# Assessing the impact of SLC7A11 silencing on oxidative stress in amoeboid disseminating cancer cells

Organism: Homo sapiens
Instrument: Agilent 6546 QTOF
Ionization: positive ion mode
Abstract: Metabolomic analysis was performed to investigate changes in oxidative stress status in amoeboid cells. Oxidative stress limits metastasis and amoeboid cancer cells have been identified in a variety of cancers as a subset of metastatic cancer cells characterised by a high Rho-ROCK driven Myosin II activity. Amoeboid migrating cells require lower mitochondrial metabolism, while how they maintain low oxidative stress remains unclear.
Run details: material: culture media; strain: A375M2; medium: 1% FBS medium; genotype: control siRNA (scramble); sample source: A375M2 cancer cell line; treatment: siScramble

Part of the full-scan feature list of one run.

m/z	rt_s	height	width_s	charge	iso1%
411.220	480	3.5e4	8	1	27
710.072	480	3.4e4	5	1	20
261.088	480	3.1e4	9	1	16
376.144	480	3.0e4	9	-	-
753.219	480	2.2e4	4	-	-
433.202	480	1.3e4	6	-	-
694.103	480	1.3e4	5	-	-
350.095	480	1.2e4	4	-	-
732.052	480	1.1e4	5	-	-
150.076	480	1.1e4	4	-	-
658.215	480	7.5e3	4	-	-
886.035	480	7.0e3	4	-	-
355.083	480	7.0e3	5	-	-
748.019	480	6.5e3	4	-	-
158.959	481	2.6e4	5	-	-
540.126	481	2.4e4	5	1	19
517.143	481	2.1e4	5	-	-
847.217	481	2.0e4	8	1	42
118.920	481	1.8e4	6	-	-
991.320	481	1.6e4	4	-	-
716.087	481	1.3e4	5	-	-
1013.300	481	9.7e3	4	-	-
366.121	481	8.3e3	4	-	-
424.112	481	8.1e3	4	-	-
908.014	481	7.9e3	4	-	-
562.108	481	7.8e3	4	-	-
110.059	482	3.7e4	4	-	-
262.039	482	3.1e4	5	-	-
101.070	482	2.7e4	4	-	-
114.090	482	2.1e4	4	-	-
490.110	482	2.0e4	4	-	-
181.095	482	1.7e4	5	-	-
115.085	482	1.7e4	4	-	-
141.101	482	1.6e4	4	-	-
110.095	482	1.6e4	4	-	-
211.386	482	1.5e4	4	-	-
339.087	482	1.4e4	5	-	-
176.970	482	1.4e4	5	-	-
211.402	482	1.2e4	4	-	-
211.421	482	1.2e4	4	-	-
193.131	482	1.1e4	4	-	-
233.057	482	9.8e3	6	-	-
474.087	483	3.6e4	3	-	-
478.153	483	2.8e4	8	1	21
269.054	483	2.1e4	4	-	-
170.116	483	1.9e4	4	-	-
392.150	483	1.1e4	5	-	-
202.015	483	7.8e3	4	-	-
259.105	484	2.2e4	4	-	-
909.217	484	1.8e4	4	-	-
199.069	484	1.0e4	17	-	-
295.137	484	1.0e4	5	-	-
1344.348	484	7.1e3	3	1	57
1328.376	484	6.8e3	3	-	-
1482.362	484	6.5e3	3	-	-
313.082	485	1.5e4	23	-	-
268.080	485	1.3e4	20	-	-
239.082	485	9.3e3	23	-	-
682.202	486	6.3e3	5	-	-
377.117	487	6.2e3	11	-	-
433.135	489	3.0e4	21	1	34
184.041	489	2.3e4	22	-	-
304.093	489	8.7e3	20	1	22
142.030	489	8.1e3	13	-	-
295.072	489	7.0e3	8	-	-
277.116	490	3.0e4	4	-	-
247.072	490	1.6e4	12	1	16
331.112	490	1.4e4	20	-	-
436.386	490	1.3e4	19	-	-
853.261	490	1.3e4	4	-	-
296.129	490	1.2e4	4	-	-
1307.901	490	1.1e4	17	-	-
420.169	490	7.9e3	4	-	-
266.094	490	6.7e3	6	-	-
139.031	490	6.5e3	6	-	-
1305.399	490	6.3e3	14	-	-
232.152	495	1.4e4	5	-	-
1523.992	496	1.6e4	10	-	-
289.069	496	9.6e3	20	-	-
1523.967	498	2.7e4	17	2	112
870.269	499	4.4e4	19	-	-
1305.401	499	8.5e3	10	-	-
202.080	499	6.9e3	7	-	-
868.265	499	6.2e3	20	1	59
306.096	500	4.6e4	20	-	-
289.087	500	4.2e4	12	-	-
186.056	500	3.5e4	21	1	12
437.250	500	3.2e4	5	-	-
130.049	500	2.9e4	21	-	-
202.051	500	2.3e4	24	-	-
158.034	500	2.0e4	10	-	-
260.089	500	1.5e4	24	-	-
230.046	500	1.2e4	23	1	25
1309.402	500	1.2e4	19	1	37
909.217	501	3.1e4	5	1	31
1047.233	501	1.9e4	5	1	25
160.041	501	1.6e4	13	-	-
131.037	501	1.4e4	11	-	-
1000.311	501	1.3e4	5	1	33
1482.363	501	1.3e4	5	1	47
